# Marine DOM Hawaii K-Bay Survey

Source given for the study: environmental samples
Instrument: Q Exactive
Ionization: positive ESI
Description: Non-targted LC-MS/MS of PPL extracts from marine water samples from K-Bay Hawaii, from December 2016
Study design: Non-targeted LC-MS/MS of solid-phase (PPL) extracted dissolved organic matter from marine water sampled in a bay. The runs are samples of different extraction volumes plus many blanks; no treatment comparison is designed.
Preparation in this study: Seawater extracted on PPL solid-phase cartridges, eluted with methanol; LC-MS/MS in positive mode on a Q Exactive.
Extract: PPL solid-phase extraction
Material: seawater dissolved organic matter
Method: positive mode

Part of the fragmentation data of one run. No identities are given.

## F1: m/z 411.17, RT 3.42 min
109.065 38
213.091 45
257.116 51
285.111 65
287.128 41
301.107 42
303.122 42
313.107 40
329.140 38
331.118 71
347.114 59
348.111 38
349.129 64
359.111 76
359.155 39
376.101 43
377.124 97
393.121 41
394.114 43
394.156 66
395.135 85
411.170 100

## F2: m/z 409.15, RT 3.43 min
157.101 20
215.107 17
227.106 17
257.117 17
299.127 21
317.139 16
327.124 17
328.120 16
329.102 22
345.135 23
346.131 27
347.114 22
364.140 20
373.130 26
374.125 22
375.108 17
375.147 19
391.146 37
392.137 42
393.118 16
393.157 20
409.153 100

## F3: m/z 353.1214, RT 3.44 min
140.107 34
157.102 23
173.096 26
201.091 28
229.086 26
243.101 29
271.097 22
273.112 25
289.108 43
290.105 29
290.135 25
307.120 25
317.103 23
318.099 23
318.133 24
319.119 27
335.115 49
335.159 30
336.108 64
336.145 52
337.133 32
353.123 100

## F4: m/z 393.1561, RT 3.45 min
95.049 20
96.044 20
109.065 14
123.080 14
155.082 23
157.102 15
159.080 14
167.082 16
197.094 27
199.112 15
329.102 14
329.138 16
330.135 20
347.115 14
348.148 15
357.099 14
358.130 15
375.104 26
375.155 33
376.096 20
376.142 38
393.156 100

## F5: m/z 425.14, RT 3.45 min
189.091 28
211.112 33
215.107 33
255.101 33
271.133 29
273.112 30
299.127 35
327.124 44
343.118 43
345.134 53
361.130 46
362.125 33
363.145 32
373.129 43
389.126 31
390.117 35
391.094 50
391.143 62
407.137 52
408.125 42
409.156 54
425.137 100

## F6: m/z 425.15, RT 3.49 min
227.107 48
257.117 44
273.112 44
285.112 48
299.128 70
315.122 43
327.123 48
343.118 48
344.117 42
345.097 41
345.135 81
361.129 60
362.126 50
363.145 56
373.128 76
391.101 51
391.143 100
407.136 74
408.123 78
408.173 43
409.113 45
409.161 56

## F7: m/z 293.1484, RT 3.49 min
124.076 10
159.117 5
162.091 7
173.096 5
187.111 5
202.087 6
202.122 5
216.102 5
230.118 16
233.129 17
234.112 9
234.934 7
247.146 11
248.092 5
248.126 13
258.112 22
262.106 7
275.101 6
275.139 58
276.087 9
276.123 46
293.149 100

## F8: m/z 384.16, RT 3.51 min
173.096 39
203.106 37
215.107 38
229.122 36
231.101 41
243.102 44
257.118 65
275.093 39
275.127 48
285.112 60
289.108 39
303.086 44
303.123 98
321.097 56
321.134 73
331.118 67
349.091 52
349.130 100
350.129 41
366.115 38
367.104 65
367.143 80

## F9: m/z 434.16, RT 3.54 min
83.049 35
95.049 46
109.065 49
111.044 29
125.060 31
137.060 31
147.080 30
159.080 32
205.086 34
215.107 29
217.086 31
243.101 32
283.095 31
335.112 35
353.124 46
363.107 36
371.112 28
381.121 52
389.124 43
399.156 33
417.110 62
417.168 100

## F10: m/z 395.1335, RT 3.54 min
173.097 22
199.112 21
201.090 21
215.107 21
241.123 21
269.117 20
285.112 24
313.107 26
315.122 28
331.120 27
332.114 26
333.135 22
349.129 22
350.126 23
360.107 22
360.152 23
361.131 32
377.123 37
378.114 39
378.164 26
379.144 26
395.129 100

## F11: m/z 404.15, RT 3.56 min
83.049 36
95.049 40
109.065 39
121.065 36
159.081 37
161.096 35
163.076 36
175.075 43
201.091 36
217.086 44
259.096 47
277.107 46
287.128 42
305.101 58
305.138 42
323.113 81
333.134 42
351.107 91
351.145 36
359.155 35
369.116 100
387.156 65

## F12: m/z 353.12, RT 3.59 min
145.101 22
159.080 21
201.091 29
203.107 25
215.107 31
229.122 24
243.101 27
261.110 23
289.108 30
290.103 26
307.120 26
308.113 23
317.104 23
318.099 28
318.135 21
319.119 27
335.117 56
335.157 23
336.109 58
336.145 43
337.128 40
353.123 100

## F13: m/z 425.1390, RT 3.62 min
159.080 36
257.117 34
271.133 32
273.112 33
281.116 33
299.127 45
315.122 39
327.122 50
343.118 39
345.134 64
361.128 51
363.107 38
363.143 37
373.129 56
389.119 44
390.118 35
391.101 39
391.144 91
407.133 40
408.123 57
409.155 74
425.137 100

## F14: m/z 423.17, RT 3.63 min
93.070 31
95.049 34
109.065 36
185.096 33
227.107 31
243.102 32
269.117 44
299.129 32
313.107 33
341.139 35
343.119 37
359.110 49
360.148 40
361.126 47
387.150 41
388.144 44
389.119 49
405.120 38
405.167 59
406.153 69
407.131 54
423.175 100

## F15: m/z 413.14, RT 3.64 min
215.107 39
227.107 37
229.122 38
257.118 38
269.117 47
273.112 39
287.127 43
315.122 81
331.117 46
333.096 47
333.133 84
350.125 36
351.108 41
351.145 53
361.091 36
361.128 81
378.121 40
379.095 64
379.143 100
396.128 44
397.113 36
397.157 44

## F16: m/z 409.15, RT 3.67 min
157.101 17
257.117 20
283.132 16
299.127 17
301.144 16
327.123 25
345.136 25
346.132 26
347.111 18
363.148 17
364.141 20
373.128 22
374.123 17
375.101 19
375.148 23
391.102 15
391.142 33
392.133 45
392.175 15
393.119 15
393.158 15
409.149 100

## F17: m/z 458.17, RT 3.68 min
89.060 32
95.049 33
175.075 31
243.102 32
273.112 33
285.112 41
313.106 48
315.123 31
331.117 53
345.097 34
359.111 79
359.152 50
377.121 84
381.121 34
387.106 35
387.145 43
395.135 48
405.112 72
405.157 50
423.122 100
441.158 34
447.348 64

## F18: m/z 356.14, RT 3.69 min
95.049 44
109.065 40
159.081 40
173.096 57
191.106 43
201.091 50
203.107 43
219.101 44
229.085 44
233.117 40
247.095 69
257.117 48
275.091 69
275.128 99
293.102 100
303.122 88
321.097 84
321.133 96
338.123 62
339.105 82
339.146 56
356.135 55

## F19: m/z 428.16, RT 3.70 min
201.091 32
255.100 33
257.117 32
273.112 34
283.132 32
287.092 32
301.107 45
301.142 34
311.127 32
319.118 38
329.104 57
329.135 53
347.113 78
347.149 37
357.093 33
357.135 35
365.121 72
375.102 57
375.149 56
393.114 100
393.165 53
411.123 55

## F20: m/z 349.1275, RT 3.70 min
109.065 15
157.101 13
159.081 12
159.117 12
171.116 13
175.075 12
187.111 11
189.091 12
215.107 16
267.101 11
285.113 18
290.104 11
303.125 16
304.120 14
314.139 11
331.123 29
331.161 12
332.113 22
332.150 20
332.186 34
333.142 12
349.130 100

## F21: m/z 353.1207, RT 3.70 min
189.091 40
203.107 51
217.123 41
229.122 43
231.101 54
245.116 42
273.112 56
275.127 63
291.123 56
292.120 48
293.101 43
293.139 40
303.122 55
310.129 54
319.118 44
320.115 54
321.097 53
321.133 86
337.131 61
338.125 100
339.108 55
339.146 47

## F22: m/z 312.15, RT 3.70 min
87.044 74
105.070 33
119.085 37
133.086 33
145.101 37
147.081 36
159.080 37
159.117 36
161.096 53
177.091 42
189.091 46
203.107 70
205.122 40
207.101 39
231.101 63
249.112 92
259.096 39
277.107 75
294.098 66
294.134 54
295.118 100
312.147 95

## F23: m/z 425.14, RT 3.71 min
109.065 40
215.107 45
227.108 43
255.102 42
299.127 54
315.121 38
317.139 41
327.122 62
343.118 46
345.134 72
361.130 58
363.145 60
373.130 54
389.121 46
390.116 48
391.092 52
391.141 89
407.133 49
408.121 49
408.178 44
409.155 76
425.136 100

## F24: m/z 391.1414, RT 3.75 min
95.049 5
109.065 4
123.081 5
135.080 5
143.085 4
147.080 4
149.023 100
150.027 8
161.096 4
163.075 4
167.034 8
311.113 4
327.123 4
339.107 4
345.137 5
346.134 4
356.113 4
373.132 8
373.175 4
374.124 7
374.169 6
391.141 35

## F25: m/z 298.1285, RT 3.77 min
93.070 41
119.085 44
145.101 44
161.096 50
165.091 46
175.076 43
189.091 68
191.107 45
193.086 47
207.101 58
217.087 56
217.122 55
234.113 43
235.096 91
253.104 47
263.090 64
263.127 55
280.119 64
280.153 66
281.100 90
281.141 68
298.129 100

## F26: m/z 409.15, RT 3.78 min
211.112 19
241.122 18
253.123 18
285.112 25
299.128 22
301.144 18
311.127 21
327.124 20
329.138 22
345.135 31
346.132 28
347.152 21
363.146 22
373.125 24
374.123 27
375.100 19
375.148 33
391.142 40
392.131 50
392.175 20
393.163 24
409.150 100

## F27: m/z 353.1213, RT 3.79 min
157.101 26
173.096 26
201.091 27
215.107 26
229.122 31
243.100 24
245.116 24
273.112 27
289.107 35
290.140 26
291.124 25
307.120 26
308.114 26
317.108 24
317.136 26
319.118 27
335.112 44
335.156 36
336.109 45
336.146 59
337.130 36
353.123 100

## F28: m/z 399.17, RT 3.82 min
201.091 31
203.107 27
229.122 35
231.101 34
243.101 27
257.117 34
273.112 42
275.127 32
291.122 31
301.107 51
301.144 40
317.138 29
319.118 75
319.154 28
329.139 29
337.129 46
347.112 63
347.150 41
365.123 100
365.161 33
382.154 29
383.131 65

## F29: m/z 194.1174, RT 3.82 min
76.040 2
79.055 2
91.054 6
93.070 4
105.070 2
107.049 6
107.086 4
110.060 2
121.065 4
121.101 3
131.086 3
135.044 52
135.081 5
136.047 6
148.076 2
149.060 4
149.096 5
150.091 4
153.091 2
176.107 11
177.089 3
194.118 100

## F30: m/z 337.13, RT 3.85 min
145.101 14
157.102 16
159.117 15
173.096 14
203.107 22
227.107 20
229.122 16
231.100 22
245.116 20
246.112 15
273.114 23
274.108 24
291.125 22
292.119 22
293.149 29
301.109 14
302.104 15
319.121 36
320.113 42
320.151 34
321.141 18
337.128 100
